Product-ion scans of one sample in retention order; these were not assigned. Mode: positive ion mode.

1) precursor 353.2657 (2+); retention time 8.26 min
mass/charge	intensity
51.8648	160
55.0543	155
60.4746	153
79.5663	172
83.5583	176
100.7433	180
109.1008	235
128.6177	182
194.3407	178
200.6192	178
353.2667	1000

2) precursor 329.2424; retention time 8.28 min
mass/charge	intensity
98.9839	710
123.0411	107
126.9487	37
164.9202	80
183.0629	49
197.0770	61
242.9038	40
329.2416	1000

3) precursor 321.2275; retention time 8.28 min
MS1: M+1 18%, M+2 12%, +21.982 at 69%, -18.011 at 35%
mass/charge	intensity
59.0253	588
72.4150	640
98.4601	665
98.9839	1000
113.3834	651
142.4031	709
146.6721	688
149.1461	650

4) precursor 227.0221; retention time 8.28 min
mass/charge	intensity
62.9817	1000
83.0852	211
123.0801	298

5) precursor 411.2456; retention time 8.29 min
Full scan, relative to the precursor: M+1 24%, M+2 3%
mass/charge	intensity
62.9817	64
104.9921	314
327.0784	24
329.2419	1000

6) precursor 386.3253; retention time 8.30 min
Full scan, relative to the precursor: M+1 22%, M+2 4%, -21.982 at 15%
mass/charge	intensity
88.9412	54
121.1060	56
210.8469	55
243.9556	57
386.3251	1000

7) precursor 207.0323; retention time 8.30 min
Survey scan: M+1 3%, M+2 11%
mass/charge	intensity
60.0558	749
80.9933	352
86.0656	306
95.0784	367
95.0854	448
120.1077	344
179.0264	401
189.1625	474
207.0325	1000

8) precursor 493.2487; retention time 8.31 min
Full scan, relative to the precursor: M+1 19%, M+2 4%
mass/charge	intensity
90.0841	42
103.1281	41
104.9922	441
105.1087	45
171.0137	114
186.9947	59
192.0949	49
193.9537	43
329.2418	1000
356.2261	51
411.2452	57
450.2053	57
473.7001	56
483.4966	50

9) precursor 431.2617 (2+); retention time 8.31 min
mass/charge	intensity
73.2243	67
74.0962	345
74.9994	69
97.7510	60
98.9840	1000
123.0417	59
128.3561	64
144.2614	74
154.6857	64
208.9529	96
210.9491	71
279.8731	68
346.0676	68
350.7462	75
458.8786	73

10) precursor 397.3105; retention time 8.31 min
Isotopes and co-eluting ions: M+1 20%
mass/charge	intensity
56.9644	344
71.9450	341
78.9326	398
166.2006	505
272.7748	485
329.2437	630
379.3119	1000
397.3140	944

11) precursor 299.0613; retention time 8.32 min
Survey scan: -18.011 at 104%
mass/charge	intensity
67.0432	39
70.0297	42
73.0469	50
91.0573	43
164.9206	56
227.0406	64
267.0189	48
268.9958	123
281.0582	65
283.0486	395
285.0270	1000
299.0619	267

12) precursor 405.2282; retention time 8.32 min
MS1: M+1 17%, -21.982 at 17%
mass/charge	intensity
108.9084	103
149.0816	141
156.9982	140
164.9208	216
171.0137	1000
187.0088	278
258.1447	114
405.2303	228

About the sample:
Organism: Homo sapiens
Instrument: Thermo Q Exactive Orbitrap
Preparation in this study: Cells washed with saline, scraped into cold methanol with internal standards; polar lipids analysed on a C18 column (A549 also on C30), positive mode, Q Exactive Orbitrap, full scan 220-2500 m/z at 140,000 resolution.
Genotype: wild type
Material: lung cancer cells
Strain: A549
Time: 24 hours
Method: reversed phase C18, positive mode
Study: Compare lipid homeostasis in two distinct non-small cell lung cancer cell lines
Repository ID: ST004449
